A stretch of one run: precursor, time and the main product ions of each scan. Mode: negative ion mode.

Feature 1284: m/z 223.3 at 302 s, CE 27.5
96.1 | 150; 124.1 | 99; 141.0 | 999; 195.1 | 72; 205.2 | 67

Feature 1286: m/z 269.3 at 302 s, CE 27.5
157.1 | 70; 169.0 | 567; 170.0 | 49; 171.1 | 124; 209.1 | 66; 223.2 | 65; 225.3 | 95; 251.2 | 999; 252.2 | 128

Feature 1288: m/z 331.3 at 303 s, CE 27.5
313.2 | 999; 314.3 | 232; 331.2 | 47

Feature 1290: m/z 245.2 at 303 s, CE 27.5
141.1 | 58; 142.1 | 103; 197.1 | 122; 198.1 | 999; 199.1 | 76; 208.1 | 79; 224.1 | 78; 226.2 | 148

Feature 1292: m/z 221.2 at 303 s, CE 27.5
123.0 | 45; 177.1 | 999; 203.1 | 85

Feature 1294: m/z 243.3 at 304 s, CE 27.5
141.1 | 144; 197.2 | 999; 198.2 | 130; 207.1 | 91; 223.1 | 88; 225.2 | 127

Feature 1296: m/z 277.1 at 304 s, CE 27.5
205.1 | 592; 233.1 | 999

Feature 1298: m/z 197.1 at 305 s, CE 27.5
153.0 | 29; 165.0 | 23; 179.1 | 276; 197.1 | 999

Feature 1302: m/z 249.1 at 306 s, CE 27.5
205.2 | 999; 206.1 | 52

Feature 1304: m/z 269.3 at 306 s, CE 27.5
96.9 | 44; 125.0 | 137; 141.0 | 139; 143.0 | 999; 205.1 | 58; 223.2 | 47; 225.1 | 687; 226.3 | 109; 251.1 | 778; 252.2 | 72

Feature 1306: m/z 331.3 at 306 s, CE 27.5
313.3 | 999; 314.3 | 209

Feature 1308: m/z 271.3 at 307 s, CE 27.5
113.1 | 44; 141.1 | 77; 225.2 | 512; 226.2 | 110; 253.2 | 999; 254.3 | 195

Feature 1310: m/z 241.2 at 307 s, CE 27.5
141.0 | 999

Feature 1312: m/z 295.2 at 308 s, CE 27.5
171.1 | 96; 179.2 | 206; 181.1 | 62; 183.1 | 66; 185.2 | 75; 189.0 | 42; 195.1 | 303; 207.2 | 96; 209.1 | 40; 235.2 | 44; 251.3 | 171; 252.3 | 41; 277.2 | 999; 278.3 | 68

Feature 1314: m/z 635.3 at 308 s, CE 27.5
245.0 | 67; 307.1 | 69; 407.2 | 999; 408.2 | 166; 463.4 | 91; 481.2 | 229; 543.1 | 125

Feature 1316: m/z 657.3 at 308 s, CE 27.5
245.1 | 298; 253.2 | 111; 329.0 | 462; 403.1 | 66; 481.2 | 999; 482.3 | 169; 565.2 | 430; 566.2 | 93

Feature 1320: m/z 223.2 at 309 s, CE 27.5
205.1 | 999; 223.1 | 196

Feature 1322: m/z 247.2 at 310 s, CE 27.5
149.0 | 85; 203.1 | 999

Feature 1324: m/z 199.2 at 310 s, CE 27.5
199.2 | 999

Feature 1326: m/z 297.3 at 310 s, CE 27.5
169.1 | 102; 185.0 | 999; 186.2 | 76; 279.2 | 648; 280.2 | 101

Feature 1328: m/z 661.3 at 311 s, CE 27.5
245.1 | 54; 307.0 | 58; 433.2 | 999; 434.2 | 191; 489.3 | 87; 507.3 | 238; 569.2 | 104

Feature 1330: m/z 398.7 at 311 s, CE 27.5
281.4 | 135; 288.2 | 65; 291.2 | 182; 292.3 | 92; 326.5 | 53; 327.3 | 91; 331.3 | 64; 335.5 | 91; 340.8 | 43; 342.2 | 147; 354.2 | 774; 355.2 | 513; 356.1 | 62; 367.4 | 48; 369.3 | 101; 370.2 | 999; 371.2 | 206; 379.3 | 112; 380.4 | 99; 381.2 | 118; 396.3 | 57

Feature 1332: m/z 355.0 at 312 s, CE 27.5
177.0 | 109; 199.0 | 86; 230.3 | 262; 255.2 | 98; 263.2 | 64; 267.2 | 69; 281.2 | 73; 291.4 | 94; 293.2 | 152; 294.7 | 111; 297.2 | 999; 298.0 | 112; 310.2 | 181; 311.2 | 429; 312.2 | 307; 313.2 | 137; 318.4 | 122; 322.1 | 72; 325.3 | 102; 326.4 | 84; 327.2 | 683; 328.4 | 85; 336.3 | 123; 337.3 | 478; 338.5 | 112; 339.2 | 186; 340.2 | 79; 352.4 | 93

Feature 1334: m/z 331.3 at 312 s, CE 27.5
313.3 | 999; 314.3 | 227; 331.3 | 44

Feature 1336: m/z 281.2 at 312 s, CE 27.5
97.2 | 32; 125.1 | 49; 165.2 | 68; 183.2 | 66; 261.4 | 34; 263.3 | 538; 264.2 | 224; 281.3 | 999

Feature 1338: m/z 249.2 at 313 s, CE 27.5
151.1 | 46; 205.1 | 999; 231.1 | 216

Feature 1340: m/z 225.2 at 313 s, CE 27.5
82.9 | 11; 207.2 | 79; 208.2 | 10; 225.2 | 999

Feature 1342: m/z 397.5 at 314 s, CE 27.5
287.2 | 72; 324.1 | 62; 335.4 | 98; 340.4 | 60; 352.4 | 88; 353.2 | 228; 354.2 | 70; 355.2 | 95; 369.2 | 999; 370.3 | 189; 379.3 | 60; 380.2 | 49; 397.3 | 126

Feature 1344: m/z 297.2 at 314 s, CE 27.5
139.1 | 131; 155.1 | 88; 169.9 | 50; 182.9 | 999; 184.0 | 485; 198.0 | 74; 225.2 | 41; 233.1 | 78; 253.2 | 533; 254.3 | 79; 297.1 | 260

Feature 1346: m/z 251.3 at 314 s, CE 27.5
205.3 | 130; 206.2 | 999; 207.3 | 78; 232.2 | 122; 248.2 | 67

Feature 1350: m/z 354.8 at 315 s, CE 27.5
148.9 | 502; 192.9 | 72; 205.2 | 198; 227.3 | 67; 255.5 | 99; 263.1 | 76; 267.3 | 57; 280.1 | 71; 283.2 | 92; 293.3 | 339; 294.2 | 115; 297.2 | 569; 298.1 | 58; 309.1 | 248; 310.1 | 288; 311.4 | 999; 321.2 | 119; 323.1 | 141; 325.2 | 117; 327.2 | 627; 328.4 | 58; 335.6 | 114; 336.7 | 225; 337.3 | 429; 338.2 | 70; 340.4 | 103; 348.2 | 117; 349.1 | 82

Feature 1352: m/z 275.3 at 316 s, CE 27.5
177.2 | 131; 231.1 | 999; 257.2 | 66

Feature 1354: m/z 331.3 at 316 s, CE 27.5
313.2 | 999; 314.3 | 184

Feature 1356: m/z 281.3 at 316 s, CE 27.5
245.2 | 48; 249.3 | 52; 263.2 | 999; 264.3 | 154; 281.2 | 534

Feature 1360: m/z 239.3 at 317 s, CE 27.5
221.2 | 195; 222.2 | 31; 239.2 | 999

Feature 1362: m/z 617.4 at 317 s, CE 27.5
223.0 | 77; 241.0 | 333; 257.3 | 277; 301.2 | 888; 302.2 | 170; 315.1 | 652; 316.1 | 70; 437.2 | 999; 438.1 | 211

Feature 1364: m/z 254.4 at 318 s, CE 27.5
197.0 | 40; 210.8 | 39; 234.4 | 307; 235.4 | 56; 238.1 | 229; 254.3 | 999

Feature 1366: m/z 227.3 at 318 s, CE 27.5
209.2 | 24; 227.1 | 999

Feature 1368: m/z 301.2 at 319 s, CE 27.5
203.1 | 40; 257.2 | 999

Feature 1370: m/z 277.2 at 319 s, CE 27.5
179.1 | 63; 233.1 | 999; 234.3 | 79; 257.2 | 41; 259.2 | 252; 260.2 | 44; 275.3 | 40

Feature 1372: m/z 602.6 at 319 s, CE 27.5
257.2 | 305; 258.4 | 92; 277.3 | 934; 278.3 | 119; 299.1 | 63; 301.2 | 999; 302.3 | 230; 303.2 | 43; 325.3 | 61; 347.3 | 42; 433.3 | 91; 557.6 | 44; 574.4 | 41; 583.6 | 67; 588.2 | 54

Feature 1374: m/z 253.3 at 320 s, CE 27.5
235.2 | 163; 236.3 | 34; 253.2 | 999

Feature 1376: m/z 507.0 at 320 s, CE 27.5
153.0 | 42; 227.1 | 72; 253.3 | 260; 279.4 | 999; 366.6 | 42; 389.4 | 66; 415.1 | 44; 450.5 | 46; 462.9 | 118; 475.3 | 58; 477.3 | 73; 488.6 | 56; 489.4 | 84; 505.4 | 87; 506.7 | 52

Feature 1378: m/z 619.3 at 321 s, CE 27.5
241.0 | 328; 259.3 | 108; 303.2 | 999; 304.3 | 177; 315.0 | 501; 439.2 | 769; 440.2 | 85

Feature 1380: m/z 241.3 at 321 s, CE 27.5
223.2 | 73; 224.6 | 12; 241.2 | 999

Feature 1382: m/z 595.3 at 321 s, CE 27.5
223.1 | 42; 241.0 | 403; 279.2 | 999; 280.3 | 133; 315.1 | 460; 415.2 | 761; 416.3 | 83

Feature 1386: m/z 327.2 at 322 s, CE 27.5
191.1 | 94; 283.3 | 999

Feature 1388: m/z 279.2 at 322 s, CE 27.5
261.2 | 999; 262.3 | 174

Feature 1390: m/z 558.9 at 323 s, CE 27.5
279.3 | 174; 297.3 | 61; 427.4 | 999; 428.5 | 120

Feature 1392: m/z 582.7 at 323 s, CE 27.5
279.2 | 999; 280.3 | 166

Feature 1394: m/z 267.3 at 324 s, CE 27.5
247.3 | 28; 249.2 | 675; 250.1 | 113; 267.2 | 999

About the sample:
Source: Rattus norvegicus
Instrument: Thermo Q Exactive Orbitrap
Material: brain tissue
Method: negative mode, reversed phase C18-PFP
Run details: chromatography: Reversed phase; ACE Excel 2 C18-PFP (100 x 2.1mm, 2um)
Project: Cocaine administration and withdrawal
Accession: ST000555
